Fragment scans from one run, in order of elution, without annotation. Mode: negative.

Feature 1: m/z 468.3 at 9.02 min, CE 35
270.2, 712; 282.1, 606; 288.3, 4915; 312.0, 828
318.1, 5596; 323.9, 613; 330.1, 563; 342.3, 1107
348.1, 762; 360.4, 1578; 378.1, 10000; 386.5, 760
390.1, 580; 396.4, 780; 408.1, 4514; 420.1, 813
422.1, 2025; 423.1, 1282; 424.1, 831; 444.9, 1337
449.7, 717; 450.4, 3218

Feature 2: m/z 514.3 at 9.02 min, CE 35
170.3, 1611; 253.0, 1531; 272.3, 1670; 344.3, 6719
398.9, 2581; 442.1, 2644; 446.2, 3250; 450.9, 807
455.8, 10000; 458.5, 964; 468.0, 6963; 469.0, 7349
470.0, 964; 484.1, 650; 495.9, 2542; 496.7, 2169
505.0, 1598

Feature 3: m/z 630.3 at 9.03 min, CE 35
300.3, 2251; 304.0, 1290; 372.2, 3433; 437.0, 916
446.5, 1970; 449.2, 2378; 458.9, 3489; 467.4, 2307
468.3, 1185; 471.4, 1572; 501.2, 1240; 504.8, 2451
510.0, 1414; 519.1, 623; 521.9, 1523; 540.5, 793
549.1, 4226; 570.4, 6519; 576.2, 515; 582.5, 460
583.6, 792; 585.8, 10000; 586.9, 1293; 612.2, 2935

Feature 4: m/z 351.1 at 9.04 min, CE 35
305.0, 10000; 307.0, 579; 323.2, 767

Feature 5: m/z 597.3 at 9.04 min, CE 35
273.5, 623; 345.2, 2983; 383.3, 641; 417.4, 1766
435.3, 5015; 463.2, 482; 489.1, 424; 507.4, 10000
513.4, 771; 537.3, 615; 549.2, 597; 579.2, 643

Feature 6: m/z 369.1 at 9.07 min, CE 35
323.1, 10000

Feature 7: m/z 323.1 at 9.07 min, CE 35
101.0, 3462; 113.0, 2944; 118.8, 847; 124.9, 950
140.9, 630; 142.9, 2372; 155.2, 753; 161.0, 10000
179.0, 2257; 203.1, 1733; 221.0, 2191; 233.1, 7344
235.2, 1146; 249.0, 448; 263.1, 1147; 277.1, 2397
293.1, 1608; 298.1, 414; 305.1, 6655

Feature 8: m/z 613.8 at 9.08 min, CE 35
252.9, 2150; 266.5, 1035; 326.1, 2242; 372.3, 1713
402.2, 5591; 438.2, 671; 443.4, 1223; 466.7, 1873
468.0, 1888; 516.3, 2903; 521.8, 1233; 522.9, 2976
523.5, 1316; 532.5, 6455; 550.6, 1323; 553.3, 1262
560.1, 2255; 568.3, 10000; 570.3, 2817; 572.5, 5830
578.3, 2969; 595.3, 2532; 596.7, 7446

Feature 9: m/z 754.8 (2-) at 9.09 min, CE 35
592.8, 1504; 628.1, 1061; 628.8, 5981; 664.6, 2400
673.5, 2404; 674.1, 941; 679.7, 1069; 694.7, 894
709.7, 10000; 724.9, 847

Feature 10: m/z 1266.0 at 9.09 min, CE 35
380.6, 748; 839.6, 697; 947.8, 3003; 1005.6, 432
1105.9, 10000; 1139.1, 587; 1153.2, 2869; 1246.2, 732

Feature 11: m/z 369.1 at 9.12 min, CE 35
323.1, 10000

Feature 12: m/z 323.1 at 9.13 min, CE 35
96.9, 753; 101.0, 1637; 112.9, 3499; 125.1, 759
130.9, 585; 142.3, 507; 143.0, 2715; 155.1, 863
159.1, 619; 161.0, 10000; 167.0, 934; 172.6, 424
179.1, 1333; 202.9, 1115; 211.2, 481; 221.2, 873
232.9, 9937; 235.1, 1205; 277.0, 3638; 279.1, 1459
305.1, 8110

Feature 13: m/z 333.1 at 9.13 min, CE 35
209.1, 1095; 259.0, 1331; 287.2, 10000; 288.9, 604

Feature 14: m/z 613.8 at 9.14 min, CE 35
271.5, 2446; 272.3, 3025; 288.9, 1658; 451.3, 2222
487.3, 1522; 499.2, 2964; 500.2, 1565; 504.4, 4651
529.2, 1523; 533.4, 1290; 539.2, 2920; 546.8, 4087
559.1, 4541; 568.8, 2795; 577.2, 10000; 582.5, 1525
586.5, 2520; 587.9, 1763; 595.5, 6860; 599.3, 2100

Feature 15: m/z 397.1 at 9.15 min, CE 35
233.0, 578; 283.0, 550; 308.2, 555; 323.2, 10000
351.1, 7837; 353.4, 692; 379.1, 1015

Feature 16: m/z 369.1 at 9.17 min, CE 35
323.1, 10000

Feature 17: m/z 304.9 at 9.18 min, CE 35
174.9, 10000; 260.9, 779

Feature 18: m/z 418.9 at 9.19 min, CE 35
289.0, 2800; 305.0, 10000

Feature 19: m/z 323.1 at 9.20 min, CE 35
100.8, 794; 112.9, 1637; 143.0, 1179; 161.0, 4280
178.9, 1047; 221.1, 1033; 233.1, 4290; 235.0, 920
276.8, 3948; 279.0, 1305; 293.0, 617; 305.1, 10000

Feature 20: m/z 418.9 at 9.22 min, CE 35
288.9, 2681; 304.9, 10000

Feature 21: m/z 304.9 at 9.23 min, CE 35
174.9, 10000; 260.9, 956

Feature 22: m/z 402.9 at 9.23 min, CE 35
273.0, 489; 288.9, 10000

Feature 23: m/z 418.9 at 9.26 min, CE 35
289.0, 2761; 304.9, 10000

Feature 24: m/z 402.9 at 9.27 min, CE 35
273.0, 476; 288.9, 10000

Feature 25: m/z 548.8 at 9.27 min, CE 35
289.1, 812; 305.0, 1853; 418.9, 3696; 434.9, 10000

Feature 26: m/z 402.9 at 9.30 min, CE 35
289.0, 10000

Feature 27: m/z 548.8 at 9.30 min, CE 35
288.9, 853; 305.0, 1720; 419.0, 3574; 434.8, 10000

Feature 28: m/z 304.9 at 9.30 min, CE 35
174.9, 10000; 260.9, 657

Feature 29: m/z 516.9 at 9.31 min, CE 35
273.0, 693; 289.0, 777; 403.0, 10000

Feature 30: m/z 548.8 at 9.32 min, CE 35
288.9, 923; 305.0, 1686; 418.9, 3464; 434.9, 10000

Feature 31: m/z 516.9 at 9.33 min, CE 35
273.0, 543; 288.9, 926; 402.9, 10000

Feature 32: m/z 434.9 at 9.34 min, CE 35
289.0, 667; 304.9, 10000

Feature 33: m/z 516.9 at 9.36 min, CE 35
273.1, 557; 289.0, 718; 402.9, 10000

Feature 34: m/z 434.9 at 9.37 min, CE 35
289.0, 536; 304.9, 10000

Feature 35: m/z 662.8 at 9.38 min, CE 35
305.0, 412; 419.0, 1677; 434.9, 497; 532.8, 1254
548.8, 10000

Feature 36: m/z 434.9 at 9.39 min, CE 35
289.0, 469; 304.9, 10000

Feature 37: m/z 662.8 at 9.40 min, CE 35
305.0, 417; 419.0, 1562; 435.0, 456; 532.8, 952
548.8, 10000

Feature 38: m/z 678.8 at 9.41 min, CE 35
305.0, 764; 418.9, 951; 435.0, 1583; 548.9, 3359
564.8, 10000

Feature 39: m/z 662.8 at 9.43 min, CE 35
305.0, 409; 418.9, 1609; 532.9, 1048; 548.8, 10000

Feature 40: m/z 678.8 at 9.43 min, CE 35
305.0, 991; 418.9, 1182; 434.9, 1661; 548.9, 3298
564.8, 10000

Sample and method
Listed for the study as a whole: food metagenome, blank sample
MS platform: LTQ-FT (Thermo Fisher Scientific)
This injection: food: Honey; organism: food metagenome
Title: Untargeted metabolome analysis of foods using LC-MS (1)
